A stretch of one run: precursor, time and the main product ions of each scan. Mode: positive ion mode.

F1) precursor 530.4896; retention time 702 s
<pre>
226.949,100
294.937,27
528.551,27
502.410,19
373.144,16
465.769,15
241.024,15
467.251,15
326.945,14
487.503,14
527.299,14
158.965,14
322.871,14
438.462,14
528.496,14
90.977,13
362.923,13
491.311,13
189.089,13
352.802,13
483.507,13
282.874,12
</pre>

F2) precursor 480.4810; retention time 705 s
<pre>
256.262,100
477.462,78
478.473,73
478.528,35
228.232,34
226.946,32
441.315,27
257.266,25
229.240,20
284.293,19
142.159,18
476.265,17
321.850,17
135.113,15
106.950,15
258.266,15
406.857,15
478.661,15
277.247,14
300.247,14
116.116,13
175.963,13
</pre>

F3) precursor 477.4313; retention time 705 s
<pre>
256.265,100
475.330,52
298.309,41
270.980,38
474.302,35
257.267,26
284.293,24
228.237,24
158.962,24
273.148,23
275.177,22
378.922,22
452.966,22
135.001,22
431.905,22
353.371,21
475.399,21
312.325,21
271.977,20
467.464,20
258.068,19
416.109,19
</pre>

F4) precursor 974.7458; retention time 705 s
<pre>
494.565,100
226.951,53
495.568,39
702.862,20
362.925,17
838.828,12
430.909,11
466.532,10
496.568,9
705.880,7
566.891,7
228.962,6
500.544,6
405.201,6
972.689,6
499.240,5
770.845,5
839.841,5
906.822,5
90.977,5
250.103,5
491.220,5
</pre>

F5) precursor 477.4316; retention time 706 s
<pre>
256.264,100
242.288,65
228.230,55
226.954,44
475.324,43
284.289,41
175.812,30
149.921,30
164.108,28
475.281,28
312.317,27
256.292,25
265.131,25
326.348,25
474.308,25
193.194,24
435.409,24
428.102,24
475.370,24
297.247,23
475.490,23
475.781,22
</pre>

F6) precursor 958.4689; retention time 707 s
<pre>
480.512,100
226.951,44
481.513,21
502.486,21
294.934,15
430.909,15
559.194,15
363.929,13
956.515,12
543.244,11
939.506,11
433.290,11
540.220,9
146.115,9
386.281,9
482.525,9
546.319,9
497.576,8
545.222,8
700.515,8
228.954,8
650.864,8
</pre>

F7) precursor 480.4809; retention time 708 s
<pre>
256.263,100
477.462,62
478.463,51
228.233,44
257.264,35
285.295,26
424.869,25
450.280,24
478.535,24
284.303,23
198.188,22
242.288,22
442.309,22
276.167,21
344.870,18
401.084,18
340.353,18
413.273,18
90.979,17
270.313,17
320.284,17
348.197,17
</pre>

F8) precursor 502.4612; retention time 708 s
<pre>
500.518,100
184.887,82
226.954,53
158.962,51
430.908,44
253.237,44
297.035,43
282.814,40
363.938,40
263.117,39
437.318,39
246.284,38
437.207,38
144.078,37
242.290,37
271.823,35
371.175,35
459.328,35
228.950,34
239.259,34
294.943,34
320.848,33
</pre>

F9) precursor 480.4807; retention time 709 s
<pre>
256.264,100
228.235,66
226.950,28
478.472,27
242.293,19
324.706,18
441.297,16
294.210,15
337.791,15
103.092,15
143.070,15
268.308,15
326.346,15
449.442,15
207.101,14
309.147,14
312.329,14
257.267,14
326.803,13
411.043,13
276.960,13
158.960,13
</pre>

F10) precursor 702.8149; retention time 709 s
<pre>
430.916,100
226.951,90
158.963,30
362.928,25
498.903,24
566.892,17
699.470,10
698.990,10
48.918,7
431.926,7
363.928,7
700.544,7
418.276,6
289.139,6
475.304,6
585.472,6
602.426,6
670.479,6
159.965,6
575.360,6
279.057,6
288.716,5
</pre>

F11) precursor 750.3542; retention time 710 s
<pre>
709.383,100
711.382,31
710.387,24
686.449,19
747.848,19
685.436,19
746.851,14
226.954,13
712.386,12
494.572,9
430.912,9
329.240,9
747.539,9
746.549,8
197.987,7
447.356,7
693.345,7
748.126,7
193.123,7
355.286,6
713.390,6
209.116,6
</pre>

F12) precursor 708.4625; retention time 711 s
<pre>
495.265,100
663.453,73
551.330,52
664.457,48
439.208,35
496.270,33
607.390,23
552.327,21
440.205,16
665.458,14
608.391,14
226.954,13
362.934,11
704.488,10
653.505,8
158.965,8
706.512,8
705.484,8
495.574,8
147.113,7
334.139,7
521.374,6
</pre>

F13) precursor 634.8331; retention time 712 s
<pre>
362.927,100
226.951,100
158.963,70
430.913,55
498.898,20
364.928,15
363.936,12
226.010,12
248.952,9
536.596,9
228.955,9
288.884,9
335.212,9
294.113,9
483.531,9
292.838,8
293.175,8
632.201,8
293.213,8
327.896,8
377.284,8
566.891,8
</pre>

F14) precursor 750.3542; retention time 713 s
<pre>
685.432,100
709.376,74
686.439,49
710.370,30
711.382,26
712.386,26
474.936,9
242.922,8
746.843,7
181.049,7
463.299,7
747.536,7
747.854,6
93.012,6
320.865,6
194.191,6
402.376,5
431.275,5
685.250,5
158.964,5
748.542,5
719.483,5
</pre>

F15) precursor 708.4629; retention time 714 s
<pre>
663.453,100
495.263,71
664.454,52
551.327,44
496.269,28
439.202,25
607.390,19
552.326,13
665.459,12
440.204,10
383.143,9
608.393,9
497.269,8
226.950,5
553.340,4
666.447,3
500.890,3
439.270,3
686.431,3
575.134,2
705.460,2
609.400,2
</pre>

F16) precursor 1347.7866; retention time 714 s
<pre>
685.436,100
686.438,63
687.440,15
688.441,7
226.950,6
362.923,4
702.845,3
567.903,3
1006.571,3
845.090,3
1310.272,3
375.227,3
683.400,2
573.879,2
727.466,2
608.299,2
830.907,2
1123.751,2
566.894,2
683.712,2
726.459,2
1276.258,2
</pre>

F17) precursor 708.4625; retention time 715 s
<pre>
495.265,100
663.453,78
551.327,63
496.270,43
664.455,33
439.204,32
607.391,32
552.330,22
440.206,9
497.268,7
553.333,7
608.394,7
665.451,6
383.148,4
666.474,4
552.393,3
327.077,3
363.168,3
609.398,3
687.468,3
364.181,3
306.092,2
</pre>

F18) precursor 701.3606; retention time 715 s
<pre>
226.950,100
430.912,87
158.962,56
698.485,42
498.900,32
566.891,29
362.923,28
227.952,23
698.982,22
634.870,16
499.905,15
685.439,15
495.265,14
92.053,13
358.190,13
432.918,13
326.191,10
698.922,10
149.094,10
431.904,10
642.935,10
289.097,10
</pre>

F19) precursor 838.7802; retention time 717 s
<pre>
226.950,100
702.863,38
566.886,27
362.926,21
634.866,15
430.915,14
770.851,14
294.937,14
175.120,13
510.843,12
176.130,12
173.081,11
227.953,10
158.968,10
498.908,10
93.858,9
162.025,8
216.955,7
362.820,7
426.969,7
179.122,7
836.810,7
</pre>

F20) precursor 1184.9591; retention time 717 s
<pre>
522.597,100
523.601,53
524.599,8
685.437,7
523.468,7
362.930,7
1082.315,6
226.951,6
498.887,6
363.935,6
226.924,6
569.323,5
519.269,5
771.404,5
158.965,5
634.868,5
1142.584,5
523.426,5
608.875,5
227.957,5
441.352,5
519.577,5
</pre>

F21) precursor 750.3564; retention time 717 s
<pre>
685.435,100
709.379,68
686.439,59
711.378,40
710.386,35
226.950,19
747.533,14
664.461,11
687.437,11
712.379,10
746.847,10
748.533,9
746.569,9
747.848,8
693.356,8
693.473,7
294.943,7
519.341,7
652.462,7
656.326,7
169.043,6
446.880,6
</pre>

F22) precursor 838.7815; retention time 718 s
<pre>
226.953,100
702.860,34
566.887,31
430.913,22
362.931,20
175.122,16
498.896,15
158.963,14
634.888,12
686.479,11
685.443,11
567.888,10
770.846,10
431.930,10
173.079,9
294.936,8
176.125,8
497.376,8
334.216,7
177.133,7
159.970,6
569.975,6
</pre>

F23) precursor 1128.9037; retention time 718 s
<pre>
466.535,100
467.536,35
226.952,16
468.543,15
911.489,8
352.901,7
430.912,7
971.858,6
982.733,6
465.298,5
1124.090,5
473.097,5
313.118,5
326.876,5
362.935,5
439.170,5
852.311,5
1124.850,5
216.932,5
242.933,5
294.941,5
634.882,5
</pre>

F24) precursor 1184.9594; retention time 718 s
<pre>
522.595,100
523.599,45
226.952,29
158.962,16
524.610,12
330.266,10
325.162,9
1008.831,9
469.921,8
685.438,8
880.780,8
714.489,8
311.928,8
521.588,7
955.340,7
701.432,7
1114.270,7
686.444,7
794.300,7
223.145,7
498.893,7
566.884,7
</pre>

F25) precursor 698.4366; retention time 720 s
<pre>
226.952,100
566.891,45
430.916,38
498.907,31
362.932,23
311.293,22
158.963,19
696.644,17
363.209,15
609.388,14
335.214,14
696.422,14
499.923,12
665.393,11
163.147,11
664.475,11
696.544,10
288.166,10
159.968,10
227.225,9
228.950,9
302.262,9
</pre>

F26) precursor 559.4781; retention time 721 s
<pre>
557.502,100
352.897,91
557.442,81
517.508,79
158.962,71
226.952,69
218.923,59
422.884,51
391.315,49
556.873,49
352.965,46
526.323,46
526.849,45
362.933,43
556.537,43
330.842,42
427.814,42
517.562,42
227.957,41
276.146,39
420.796,39
491.465,39
</pre>

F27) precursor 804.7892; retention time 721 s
<pre>
146.119,100
226.953,43
430.916,28
147.120,18
362.931,14
294.939,13
158.963,10
498.904,10
634.876,8
139.132,7
45.921,6
265.967,6
293.143,6
88.007,6
560.518,6
403.182,5
566.899,5
174.931,5
507.220,5
737.843,5
336.929,5
367.266,5
</pre>

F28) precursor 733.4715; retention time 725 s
<pre>
430.916,100
226.951,65
158.964,34
362.928,34
498.894,26
688.449,25
566.892,22
522.586,19
294.942,19
715.510,17
491.293,15
335.152,13
731.618,13
689.443,12
422.874,12
223.064,11
626.994,11
494.564,11
506.321,11
193.043,11
492.330,11
531.024,11
</pre>

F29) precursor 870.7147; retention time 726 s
<pre>
226.951,100
362.921,43
430.917,30
870.720,26
431.913,19
566.885,16
488.894,14
294.950,13
227.947,12
868.798,12
95.088,11
212.116,11
297.794,11
867.543,11
465.233,11
634.868,11
593.277,10
393.023,10
251.057,10
498.897,10
668.320,10
559.526,9
</pre>

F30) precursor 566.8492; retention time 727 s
<pre>
226.953,100
362.927,73
430.918,48
158.963,46
294.941,40
564.604,17
227.957,16
363.930,13
527.413,13
282.318,12
268.305,12
284.085,11
216.917,11
90.977,11
226.903,9
283.322,9
285.906,9
510.548,9
525.416,9
212.206,9
256.172,8
466.529,8
</pre>

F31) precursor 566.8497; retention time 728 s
<pre>
362.925,100
226.952,77
158.964,69
430.915,62
363.931,23
294.941,21
525.426,21
564.615,16
282.053,13
563.559,12
171.083,11
432.914,10
294.319,10
564.079,10
282.313,10
433.963,10
284.303,10
310.310,10
439.140,9
242.288,9
520.578,9
565.304,9
</pre>

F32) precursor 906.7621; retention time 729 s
<pre>
226.951,100
634.877,34
430.912,30
362.925,29
498.901,25
702.862,25
770.849,23
158.962,15
703.873,8
566.894,8
839.844,7
635.877,7
853.460,7
227.954,7
119.014,7
904.552,6
631.363,6
871.666,6
904.638,6
838.838,6
326.868,6
242.931,5
</pre>

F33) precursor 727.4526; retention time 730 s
<pre>
685.434,100
686.438,43
687.441,14
688.442,3
</pre>

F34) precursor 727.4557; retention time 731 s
<pre>
685.435,100
686.439,55
687.439,11
226.953,3
688.440,2
362.932,2
</pre>

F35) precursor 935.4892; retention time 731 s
<pre>
226.950,100
702.857,25
430.917,23
271.075,17
494.574,17
634.875,16
158.960,15
362.932,15
277.169,13
109.066,13
770.843,12
890.539,12
680.320,12
567.885,11
609.401,10
442.859,10
932.758,10
503.376,10
254.979,10
863.571,10
228.955,9
554.277,9
</pre>

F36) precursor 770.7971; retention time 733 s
<pre>
226.952,100
498.900,88
430.914,56
566.887,51
362.925,45
158.965,36
634.879,36
227.955,29
702.888,24
522.595,15
122.163,11
235.130,10
499.905,10
155.077,9
466.533,9
766.521,9
702.382,9
768.787,9
567.888,9
640.935,9
331.236,9
427.191,8
</pre>

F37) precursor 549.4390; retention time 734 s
<pre>
270.243,100
326.302,98
298.274,60
226.957,32
271.245,20
299.270,19
253.894,17
270.094,17
546.487,16
278.156,14
289.176,13
508.541,12
206.931,12
272.248,12
327.307,12
249.766,11
547.361,11
510.378,11
518.319,11
301.214,11
545.369,11
465.242,10
</pre>

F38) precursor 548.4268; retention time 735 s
<pre>
270.242,100
326.305,81
298.273,68
327.307,33
271.247,24
299.280,19
545.365,17
226.951,14
298.346,11
546.473,9
546.376,8
545.545,8
546.773,7
185.156,7
546.560,7
268.301,7
511.345,7
543.595,7
126.033,7
511.827,7
546.220,6
261.024,6
</pre>

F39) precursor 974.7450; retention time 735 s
<pre>
226.952,100
362.925,52
838.832,29
566.877,29
495.566,21
770.851,20
702.868,19
227.956,17
430.918,17
761.828,11
228.221,10
971.535,10
466.533,9
519.210,9
478.265,9
363.948,9
311.246,9
375.209,8
481.517,8
494.557,8
645.234,8
138.096,8
</pre>

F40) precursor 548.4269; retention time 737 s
<pre>
270.243,100
326.305,89
298.275,49
327.310,30
271.248,26
299.278,19
545.371,13
226.951,11
546.371,11
545.550,10
546.558,9
354.335,8
545.413,8
328.316,7
300.280,7
546.478,7
481.263,6
546.539,6
546.409,6
464.515,6
409.205,5
465.515,5
</pre>

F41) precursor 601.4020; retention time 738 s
<pre>
226.952,100
335.222,69
430.912,51
336.217,30
566.884,28
599.486,28
158.964,23
242.924,22
302.861,22
599.509,22
289.735,21
320.232,20
598.916,20
175.076,19
226.901,19
492.776,19
146.121,18
531.458,18
570.351,18
112.080,17
396.905,17
541.425,17
</pre>

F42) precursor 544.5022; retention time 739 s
<pre>
270.244,100
298.271,65
326.308,54
354.338,25
226.952,24
128.954,18
271.247,17
542.335,16
228.959,16
74.039,16
227.960,16
524.827,16
541.354,16
273.145,15
318.280,15
420.428,15
479.194,15
542.372,15
537.845,15
158.965,14
430.935,14
542.270,14
</pre>

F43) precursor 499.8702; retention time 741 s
<pre>
226.953,100
496.573,39
158.965,26
497.578,23
362.927,15
430.925,7
294.937,6
496.800,5
228.957,5
477.384,5
497.204,5
179.976,4
244.287,4
390.296,4
459.344,4
466.825,4
227.288,4
320.865,4
259.949,4
429.697,4
496.698,4
227.959,4
</pre>

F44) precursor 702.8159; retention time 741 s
<pre>
430.914,100
226.953,100
158.964,61
362.928,49
498.904,25
566.892,16
699.493,15
90.979,14
632.495,11
431.911,10
700.604,10
588.389,9
432.924,9
294.937,8
232.957,8
690.366,8
148.069,8
228.959,8
663.448,7
700.591,7
336.958,7
634.464,7
</pre>

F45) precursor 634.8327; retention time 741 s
<pre>
226.952,100
362.927,88
430.914,73
158.966,54
498.903,21
294.939,15
631.504,14
158.990,12
431.916,12
90.981,10
566.894,10
113.965,10
251.197,10
625.852,9
632.583,9
357.379,9
598.400,9
273.112,8
295.942,8
362.980,8
156.987,8
483.383,8
</pre>

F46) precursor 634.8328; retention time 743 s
<pre>
226.951,100
158.965,68
430.916,56
362.930,51
631.494,15
498.901,15
227.953,14
632.505,14
566.892,14
431.919,14
363.932,13
294.942,13
565.471,11
630.780,9
197.976,8
632.442,8
482.532,8
319.243,8
564.917,8
310.325,7
353.257,7
430.865,7
</pre>

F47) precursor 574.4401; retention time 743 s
<pre>
226.955,100
158.970,73
238.961,67
290.980,66
272.901,64
231.756,62
256.276,62
539.512,62
326.294,61
276.794,60
420.886,57
541.349,57
178.032,56
134.980,53
530.133,53
542.683,52
380.909,51
297.239,50
486.769,50
105.072,49
301.197,49
572.451,49
</pre>

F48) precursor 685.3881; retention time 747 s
<pre>
683.431,100
226.950,91
384.155,76
158.964,62
146.118,53
554.887,53
235.137,52
683.564,52
147.121,50
171.080,50
430.980,50
666.790,50
683.520,50
197.117,49
271.004,49
242.930,48
615.474,48
619.118,48
218.921,47
228.956,47
336.246,47
430.904,47
</pre>

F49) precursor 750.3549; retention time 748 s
<pre>
709.382,100
226.955,43
710.392,41
712.388,29
711.380,27
747.855,20
686.452,19
466.538,17
746.838,17
685.447,15
693.338,13
748.848,11
362.925,11
205.087,11
270.261,10
589.722,10
339.230,10
713.420,10
310.826,9
515.897,9
242.927,9
429.358,9
</pre>

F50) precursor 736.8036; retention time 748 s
<pre>
226.951,100
430.918,57
566.893,29
431.924,26
362.927,25
158.963,23
498.907,19
733.558,19
432.921,17
494.560,15
610.395,15
378.908,13
476.379,13
603.389,13
734.535,13
712.963,12
160.968,12
228.155,12
90.979,12
481.291,12
495.573,11
139.155,11
</pre>

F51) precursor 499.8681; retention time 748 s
<pre>
226.951,100
496.575,26
158.965,22
497.577,16
362.926,12
227.956,9
294.946,8
184.889,6
430.912,6
496.817,5
83.098,4
161.019,4
363.949,4
233.230,4
178.082,4
299.125,4
466.321,4
364.927,4
458.989,3
108.135,3
162.943,3
366.339,3
</pre>

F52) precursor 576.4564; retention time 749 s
<pre>
574.483,100
226.948,19
439.152,18
140.038,17
371.177,17
534.471,17
498.895,16
352.314,15
452.362,15
158.964,15
353.323,15
573.395,14
309.988,14
362.938,14
437.886,14
216.935,14
379.923,14
511.841,14
523.587,14
480.881,13
507.140,13
371.150,13
</pre>

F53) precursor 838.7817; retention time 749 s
<pre>
226.952,100
702.865,42
566.887,28
362.927,26
430.918,22
770.849,19
634.877,18
158.964,16
567.883,12
498.900,9
703.866,8
243.943,8
771.873,7
294.945,6
287.922,6
135.008,6
229.157,6
635.881,5
837.196,5
523.614,5
174.142,5
565.158,5
</pre>

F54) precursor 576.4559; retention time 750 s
<pre>
574.482,100
573.398,62
574.542,45
140.026,42
388.869,31
201.167,30
226.950,28
565.697,27
573.489,27
489.243,26
513.405,25
530.517,24
573.557,24
542.585,23
542.835,23
134.048,22
162.939,22
536.589,21
572.076,21
362.305,20
498.917,20
242.932,20
</pre>

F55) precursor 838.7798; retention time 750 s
<pre>
226.952,100
566.888,42
362.926,20
430.914,20
702.868,17
158.963,14
498.896,10
567.887,10
294.943,9
770.851,8
634.871,6
703.857,5
90.983,5
568.900,5
522.592,5
361.226,4
363.937,4
439.153,4
757.430,4
312.111,4
232.875,4
463.888,4
</pre>

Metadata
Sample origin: Cyanobacteria
Instrument: maXis
Preparation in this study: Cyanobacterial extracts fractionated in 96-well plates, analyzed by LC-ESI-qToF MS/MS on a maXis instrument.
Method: LC-ESI-qToF MS/MS, maXis
Project: Cyanobacteria
Repository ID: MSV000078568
